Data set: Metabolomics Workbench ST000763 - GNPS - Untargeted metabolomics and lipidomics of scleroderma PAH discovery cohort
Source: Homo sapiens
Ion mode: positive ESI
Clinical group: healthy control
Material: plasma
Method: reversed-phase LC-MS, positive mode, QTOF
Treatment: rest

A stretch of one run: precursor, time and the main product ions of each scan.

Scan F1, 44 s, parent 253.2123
95.059;24 | 123.035;28 | 123.118;28 | 133.099;29 | 141.057;96 | 175.108;25 | 183.095;32 | 183.100;25 | 211.150;45 | 217.208;27 | 235.161;86 | 235.216;29 | 236.164;100 | 253.214;30

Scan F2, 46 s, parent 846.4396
119.086;10 | 135.081;3 | 281.139;8 | 295.117;2 | 397.200;2 | 415.211;100 | 432.238;25 | 846.440;12

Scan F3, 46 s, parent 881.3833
437.194;2 | 453.167;20 | 466.197;1 | 467.182;100 | 467.265;1 | 881.383;18

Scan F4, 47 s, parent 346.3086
115.122;6 | 133.065;15 | 172.989;5 | 194.024;6 | 196.041;5 | 212.237;10 | 214.051;15 | 221.045;7 | 222.048;9 | 258.039;6 | 284.019;14 | 302.031;18 | 329.007;6 | 346.310;100

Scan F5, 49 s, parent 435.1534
69.043;1 | 98.985;1 | 119.087;8 | 120.088;5 | 121.091;3 | 133.064;2 | 135.080;2 | 136.080;1 | 136.087;1 | 137.087;3 | 283.142;4 | 417.215;4 | 418.220;30 | 435.157;100

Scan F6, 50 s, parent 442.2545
74.102;1 | 83.089;2 | 100.114;17 | 107.092;1 | 115.056;1 | 119.087;18 | 133.062;1 | 135.079;4 | 217.115;2 | 261.110;1 | 263.131;9 | 397.195;14 | 424.256;2 | 442.260;100

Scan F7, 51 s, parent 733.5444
133.091;4 | 304.298;6 | 305.304;6 | 317.166;3 | 319.226;29 | 327.202;3 | 365.125;4 | 365.146;11 | 415.207;4 | 437.192;98 | 438.171;4 | 453.166;20 | 673.424;4 | 733.549;100

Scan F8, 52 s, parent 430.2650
88.080;5 | 88.112;11 | 100.113;3 | 111.041;4 | 119.087;5 | 133.065;100 | 151.072;7 | 251.128;55 | 263.126;23 | 279.123;41 | 385.198;14 | 395.184;9 | 412.276;3 | 413.197;61

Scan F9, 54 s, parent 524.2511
175.016;2 | 275.066;1 | 331.130;10 | 339.037;3 | 377.093;7 | 387.198;7 | 394.094;2 | 395.101;21 | 433.151;8 | 450.144;2 | 450.167;3 | 451.163;100 | 507.230;6 | 524.254;17

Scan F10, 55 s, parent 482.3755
100.113;52 | 279.232;20 | 315.230;9 | 383.188;9 | 387.324;13 | 401.342;26 | 405.326;8 | 411.326;36 | 419.348;22 | 422.219;15 | 429.336;93 | 447.345;96 | 465.356;100 | 482.380;62

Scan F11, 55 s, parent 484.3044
83.087;3 | 88.077;4 | 88.113;4 | 100.113;35 | 133.065;9 | 251.128;11 | 385.202;3 | 397.201;1 | 403.357;1 | 413.337;1 | 431.353;2 | 449.360;1 | 467.369;2 | 484.304;100

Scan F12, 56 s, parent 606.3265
88.077;1 | 100.113;5 | 101.114;1 | 102.130;1 | 331.133;3 | 377.101;1 | 387.190;2 | 395.098;4 | 433.156;3 | 451.165;30 | 550.270;13 | 571.311;1 | 589.310;1 | 606.329;100

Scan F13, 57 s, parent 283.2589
84.083;55 | 102.971;52 | 114.961;100 | 153.120;38 | 162.986;26 | 163.024;32 | 171.021;22 | 191.192;23 | 198.131;41 | 223.107;25 | 238.150;29 | 265.200;27 | 265.258;47 | 283.256;40

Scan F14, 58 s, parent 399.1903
83.055;7 | 100.111;9 | 119.084;34 | 133.078;8 | 147.072;8 | 227.044;15 | 235.152;8 | 256.959;8 | 256.967;15 | 287.070;12 | 299.161;25 | 338.965;35 | 343.132;100 | 399.194;88

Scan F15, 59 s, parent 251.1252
105.068;11 | 105.082;2 | 121.026;2 | 133.063;100 | 135.076;4 | 140.043;5 | 149.024;47 | 181.081;10

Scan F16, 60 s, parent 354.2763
88.076;10 | 88.113;100 | 98.985;8 | 155.046;4 | 211.107;4 | 267.171;12 | 354.275;49

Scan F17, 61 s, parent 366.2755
55.057;6 | 83.087;12 | 88.077;1 | 88.115;2 | 98.985;27 | 100.113;100 | 155.047;10 | 211.109;14 | 267.172;30 | 366.277;72

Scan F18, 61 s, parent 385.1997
59.064;13 | 67.058;4 | 79.058;4 | 105.073;4 | 119.081;7 | 133.065;100 | 201.050;4 | 235.134;11 | 251.128;39 | 265.137;11 | 324.962;20 | 324.984;7 | 367.185;14 | 385.197;23

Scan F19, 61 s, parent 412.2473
55.057;5 | 83.087;8 | 100.113;92 | 133.067;4 | 157.103;2 | 199.114;2 | 245.117;3 | 265.216;1 | 313.132;1 | 353.144;1 | 371.162;5 | 395.200;2 | 395.266;2 | 412.251;100

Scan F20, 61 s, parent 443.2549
59.065;24 | 100.116;10 | 101.123;5 | 119.089;6 | 130.936;4 | 263.128;27 | 264.132;20 | 264.155;4 | 301.133;11 | 339.002;16 | 365.141;7 | 382.988;38 | 398.211;43 | 443.259;100

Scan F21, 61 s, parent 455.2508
59.062;41 | 100.112;1 | 101.116;1 | 119.087;3 | 350.927;2 | 392.335;3 | 397.205;4 | 420.322;5 | 455.248;100

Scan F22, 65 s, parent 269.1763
57.069;2 | 80.973;8 | 82.980;5 | 98.984;91 | 99.989;4 | 100.989;100 | 144.156;2 | 155.046;9 | 156.050;11 | 157.051;20 | 212.116;10 | 213.115;27 | 213.143;1 | 269.179;47

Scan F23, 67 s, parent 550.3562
98.985;16 | 155.047;22 | 211.109;29 | 267.172;100 | 284.200;4 | 533.337;29 | 550.356;3

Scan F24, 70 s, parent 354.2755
88.076;14 | 88.113;100 | 98.985;8 | 155.046;3 | 211.109;4 | 267.172;12 | 354.277;40

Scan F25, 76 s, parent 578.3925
104.108;2 | 184.073;13 | 451.165;2 | 502.327;7 | 520.338;100 | 561.274;1 | 578.392;13

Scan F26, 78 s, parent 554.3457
100.113;17 | 119.083;5 | 184.071;5 | 413.264;31 | 413.286;4 | 455.238;12 | 496.337;16 | 501.399;4 | 507.241;5 | 519.404;7 | 537.344;6 | 537.409;6 | 542.323;20 | 554.343;100

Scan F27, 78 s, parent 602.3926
104.108;3 | 184.072;9 | 479.183;1 | 526.330;7 | 542.317;2 | 544.338;100 | 602.392;17

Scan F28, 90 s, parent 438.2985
83.088;9 | 100.112;65 | 133.068;2 | 189.128;10 | 239.145;7 | 318.184;3 | 339.187;5 | 375.319;9 | 385.296;2 | 385.312;7 | 403.327;5 | 421.321;7 | 421.345;7 | 438.299;100

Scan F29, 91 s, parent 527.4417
59.064;35 | 104.104;9 | 104.112;1 | 184.074;21 | 240.107;2 | 386.279;4 | 478.339;10 | 510.318;13 | 527.438;100

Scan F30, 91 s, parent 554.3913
104.107;2 | 184.073;16 | 478.327;7 | 496.339;100 | 554.392;12

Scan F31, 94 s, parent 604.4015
100.109;2 | 104.107;2 | 184.072;11 | 363.292;1 | 418.262;1 | 519.310;2 | 519.332;2 | 528.312;1 | 528.349;8 | 546.354;100 | 587.404;5 | 587.431;2

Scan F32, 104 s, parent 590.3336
100.112;6 | 117.012;2 | 165.032;5 | 183.040;11 | 229.003;30 | 361.095;2 | 379.108;10 | 435.168;100 | 491.231;52 | 530.134;2 | 555.425;2 | 560.302;2 | 573.463;2 | 590.335;92

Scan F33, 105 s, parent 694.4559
100.112;4 | 184.074;22 | 253.253;1 | 399.316;2 | 515.398;7 | 522.356;2 | 542.329;1 | 577.478;11 | 579.534;26 | 590.350;1 | 636.383;4 | 636.456;1 | 677.301;1 | 694.458;100

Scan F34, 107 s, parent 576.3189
100.113;11 | 119.085;2 | 165.031;4 | 183.041;13 | 229.003;36 | 379.104;11 | 417.155;3 | 435.167;100 | 477.214;89 | 518.333;3 | 520.341;6 | 558.460;2 | 559.298;4 | 576.319;94

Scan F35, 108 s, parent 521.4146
184.074;33 | 185.080;6 | 259.014;19 | 401.198;100 | 405.365;13 | 438.214;11 | 461.216;30 | 461.298;7 | 465.174;21 | 467.390;19 | 485.398;21 | 503.328;16 | 503.407;85 | 504.323;6

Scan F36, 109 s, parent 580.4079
104.108;2 | 184.074;12 | 504.342;8 | 522.356;100 | 580.406;15

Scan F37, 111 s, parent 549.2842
59.062;68 | 119.086;27 | 120.087;7 | 184.074;46 | 185.081;17 | 263.130;12 | 307.111;6 | 308.118;6 | 435.168;17 | 437.194;21 | 489.222;15 | 490.255;41 | 531.350;15 | 532.273;100

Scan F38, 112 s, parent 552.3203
88.078;32 | 88.114;100 | 119.084;9 | 220.123;29 | 223.147;9 | 235.147;90 | 237.164;42 | 313.134;23 | 331.144;75 | 465.221;46 | 492.155;28 | 492.296;8 | 509.270;37 | 535.352;8

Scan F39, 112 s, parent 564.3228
83.088;2 | 100.113;18 | 119.086;2 | 220.124;9 | 223.146;6 | 225.067;3 | 235.147;47 | 237.164;10 | 281.105;3 | 299.124;3 | 313.134;8 | 331.145;30 | 465.220;17 | 564.323;100

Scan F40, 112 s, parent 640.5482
83.089;1 | 88.119;1 | 100.113;19 | 127.114;1 | 281.252;1 | 299.260;1 | 399.315;1 | 577.476;1 | 580.336;1 | 580.380;1 | 580.395;1 | 638.384;1 | 638.498;1 | 640.548;100

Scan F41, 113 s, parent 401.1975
296.956;11 | 341.104;8 | 341.195;4 | 401.199;100

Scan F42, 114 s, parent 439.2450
119.084;3 | 129.064;3 | 133.063;5 | 135.081;9 | 159.113;5 | 161.131;3 | 207.103;7 | 214.957;3 | 263.128;7 | 305.172;7 | 319.195;83 | 320.204;3 | 379.214;16 | 439.244;100

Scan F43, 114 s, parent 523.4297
59.064;13 | 86.096;4 | 104.108;20 | 105.107;7 | 124.999;3 | 184.073;100 | 185.077;26 | 340.297;6 | 403.201;3 | 419.203;4 | 505.345;51 | 505.421;9 | 523.431;12

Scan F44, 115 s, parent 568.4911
104.108;2 | 184.074;13 | 492.343;7 | 510.355;100 | 568.487;1

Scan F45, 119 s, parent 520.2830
100.113;3 | 171.120;4 | 175.015;2 | 184.076;6 | 227.048;5 | 257.056;3 | 283.107;4 | 313.119;25 | 369.183;4 | 391.139;3 | 447.193;46 | 502.327;4 | 503.253;100 | 520.280;17

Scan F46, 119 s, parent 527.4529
89.060;17 | 133.086;36 | 134.089;11 | 177.112;14 | 178.115;7 | 221.137;5 | 239.148;4 | 283.175;5 | 284.179;4 | 327.201;73 | 328.204;100 | 454.132;5 | 510.190;16 | 510.409;31

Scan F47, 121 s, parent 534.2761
100.114;1 | 119.086;2 | 147.022;2 | 223.053;1 | 245.000;5 | 279.118;1 | 321.030;7 | 335.182;1 | 377.092;18 | 433.153;100 | 475.272;4 | 478.197;1 | 489.218;6 | 534.271;60

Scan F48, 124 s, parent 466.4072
89.060;1 | 133.085;2 | 189.165;2 | 239.149;15 | 279.231;5 | 385.343;3 | 389.340;4 | 395.328;3 | 403.357;17 | 413.342;22 | 421.348;5 | 431.351;28 | 449.360;28 | 466.409;100

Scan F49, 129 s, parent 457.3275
59.067;1 | 200.058;1 | 295.192;36 | 296.197;60 | 337.221;3 | 356.228;10 | 397.231;4 | 397.268;12 | 416.243;7 | 457.330;100

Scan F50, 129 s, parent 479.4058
59.066;12 | 100.122;2 | 272.134;3 | 272.149;5 | 299.184;39 | 299.204;5 | 317.209;3 | 359.197;9 | 359.232;5 | 361.225;2 | 378.207;14 | 451.208;2 | 461.188;10 | 479.400;100

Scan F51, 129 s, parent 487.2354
133.045;2 | 149.037;1 | 151.049;4 | 179.009;1 | 205.097;1 | 217.098;15 | 235.109;24 | 281.069;22 | 431.172;3 | 487.238;100

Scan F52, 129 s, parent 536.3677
184.074;9 | 210.110;3 | 244.991;3 | 379.095;6 | 392.247;9 | 416.145;5 | 434.152;5 | 435.169;12 | 495.226;6 | 501.410;5 | 518.355;3 | 518.376;3 | 519.395;5 | 536.363;100

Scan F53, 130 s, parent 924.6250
133.087;2 | 151.097;1 | 177.110;1 | 195.122;38 | 376.126;2 | 377.325;82 | 394.352;100 | 531.274;7 | 548.300;3 | 864.575;4 | 924.620;24

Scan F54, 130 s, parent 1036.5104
119.086;4 | 133.067;1 | 263.127;2 | 307.120;3 | 397.198;5 | 411.180;3 | 531.273;100 | 532.266;1 | 547.274;2 | 548.299;37 | 1036.510;33

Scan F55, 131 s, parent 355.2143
295.194;100 | 296.196;1 | 313.204;2 | 355.213;12

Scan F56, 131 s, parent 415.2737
119.085;3 | 294.264;1 | 295.193;100 | 296.199;2 | 313.205;3 | 355.216;21 | 415.279;21

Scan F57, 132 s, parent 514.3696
100.112;91 | 119.087;35 | 135.077;11 | 152.106;8 | 170.117;17 | 281.149;14 | 327.255;32 | 370.258;100 | 394.139;7 | 415.210;79 | 454.185;51 | 461.405;9 | 497.418;11 | 514.372;70

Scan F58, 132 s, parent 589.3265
59.064;12 | 434.156;1 | 531.274;1 | 589.327;100

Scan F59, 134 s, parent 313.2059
91.055;100 | 100.113;10 | 121.029;4 | 149.023;98 | 155.077;6 | 183.103;2 | 205.086;48 | 214.117;5 | 239.062;6 | 295.193;92 | 295.224;6 | 296.210;2

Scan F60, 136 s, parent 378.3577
84.078;3 | 100.114;20 | 151.097;9 | 201.044;8 | 235.157;2 | 256.962;6 | 256.978;2 | 257.966;8 | 279.094;100 | 279.183;2 | 295.186;2 | 295.219;2 | 296.213;3 | 378.359;69
